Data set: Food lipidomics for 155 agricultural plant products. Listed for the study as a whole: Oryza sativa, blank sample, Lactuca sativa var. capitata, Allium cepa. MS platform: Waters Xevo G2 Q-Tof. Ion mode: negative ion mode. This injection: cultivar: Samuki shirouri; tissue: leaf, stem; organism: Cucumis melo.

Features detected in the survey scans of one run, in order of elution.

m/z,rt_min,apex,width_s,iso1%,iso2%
672.4540,11.59,3.9e2,1,-,-
754.4258,11.59,2.8e2,2,-,-
691.4361,11.59,4.6e2,9,-,-
130.0427,11.59,2.5e2,2,-,-
123.0558,11.60,2.0e2,1,-,-
693.4503,11.60,7.0e2,3,28,-
137.0388,11.60,2.0e2,3,-,-
106.0390,11.61,2.0e2,2,-,-
139.0081,11.61,3.8e2,2,-,-
951.5084,11.61,2.6e2,2,-,-
320.7177,11.61,2.5e2,5,-,-
671.4653,11.62,6.6e2,10,-,-
144.8813,11.62,3.7e2,4,-,-
121.0406,11.62,1.9e2,2,-,-
670.4606,11.63,4.0e2,3,-,-
695.4675,11.63,5.6e2,3,28,-
322.7142,11.63,4.6e2,3,-,-
148.0531,11.63,3.5e2,1,-,-
732.4553,11.65,2.2e2,3,-,-
199.8063,11.65,3.2e2,4,-,-
939.5458,11.65,2.2e2,2,-,-
162.8932,11.66,2.2e2,3,-,-
221.8379,11.66,2.5e2,2,-,-
123.0573,11.67,3.9e2,3,-,-
697.4682,11.67,2.5e2,3,-,-
694.4582,11.68,2.5e2,2,-,-
695.4664,11.68,4.0e2,1,-,-
144.8853,11.68,3.5e2,2,-,-
159.9747,11.68,3.2e2,2,-,-
195.8143,11.68,3.6e2,5,-,-
231.9298,11.69,2.0e2,2,-,-
299.2047,11.70,5.0e2,7,-,-
134.0336,11.70,3.2e2,3,-,-
219.8481,11.70,4.2e2,5,-,-
691.4424,11.70,3.8e2,2,-,-
106.0408,11.70,2.0e2,6,-,-
732.4422,11.71,4.4e2,2,-,-
672.4781,11.71,4.3e2,1,-,-
812.4006,11.71,2.7e2,2,-,-
148.0514,11.72,2.5e2,1,-,-
756.4506,11.72,2.0e2,2,-,-
692.4414,11.73,2.7e2,3,-,-
159.9792,11.73,2.5e2,2,-,-
221.8461,11.73,3.3e2,3,-,-
195.8102,11.74,4.6e2,5,-,-
937.5396,11.74,2.5e2,1,-,-
320.7176,11.74,3.2e2,3,-,-
122.0336,11.74,2.3e2,1,-,-
187.9435,11.74,2.2e2,4,-,-
142.8789,11.75,5.3e2,3,-,-
692.4301,11.75,3.0e2,2,-,-
134.8966,11.76,2.2e2,1,-,-
430.6403,11.76,2.0e2,2,-,-
134.0365,11.77,3.6e2,3,-,-
148.0522,11.77,3.1e2,2,-,-
101.9375,11.77,2.5e2,1,-,-
182.8359,11.77,2.3e2,5,-,-
694.4490,11.77,3.9e2,2,-,-
671.4697,11.78,5.8e2,2,-,-
695.4638,11.78,4.8e2,2,-,-
195.8125,11.78,5.5e2,4,-,-
938.5431,11.78,2.6e2,2,-,-
300.2066,11.78,2.0e2,2,-,-
106.0425,11.80,2.5e2,2,-,-
671.4653,11.81,7.2e2,3,-,-
197.8065,11.81,6.1e2,4,-,-
124.0497,11.81,2.6e2,3,-,-
219.8476,11.81,3.7e2,4,-,-
257.8167,11.81,3.0e2,1,-,-
937.5304,11.81,2.9e2,2,-,-
142.8807,11.81,2.8e2,2,-,-
697.4732,11.82,3.6e2,2,-,-
221.8424,11.82,3.5e2,4,-,-
691.4450,11.82,4.2e2,3,-,-
123.0541,11.83,3.4e2,3,-,-
142.8846,11.83,2.2e2,1,-,-
672.4645,11.83,3.7e2,4,-,-
219.8460,11.83,2.8e2,1,-,-
322.7148,11.84,5.6e2,2,-,-
699.4880,11.84,2.4e2,4,-,-
691.4253,11.85,4.1e2,3,-,-
142.8813,11.85,4.2e2,1,-,-
754.4218,11.85,2.3e2,2,-,-
134.0332,11.85,1.9e2,2,-,-
695.4574,11.86,6.2e2,2,-,-
197.8095,11.86,6.9e2,5,-,-
101.9308,11.86,2.5e2,2,-,-
670.4497,11.87,7.4e2,4,-,-
199.8038,11.87,2.4e2,2,-,-
697.4846,11.87,3.3e2,3,-,-
732.4564,11.87,2.6e2,5,-,-
951.5181,11.87,2.2e2,3,-,-
691.4379,11.88,5.6e2,4,-,-
320.7151,11.88,6.6e2,2,-,-
146.9662,11.89,5.0e2,3,-,-
122.0379,11.89,2.0e2,1,-,-
692.4407,11.90,2.1e2,5,-,-
485.2855,11.90,2.7e2,3,-,-
123.0567,11.91,2.9e2,2,-,-
322.7191,11.91,2.7e2,2,-,-
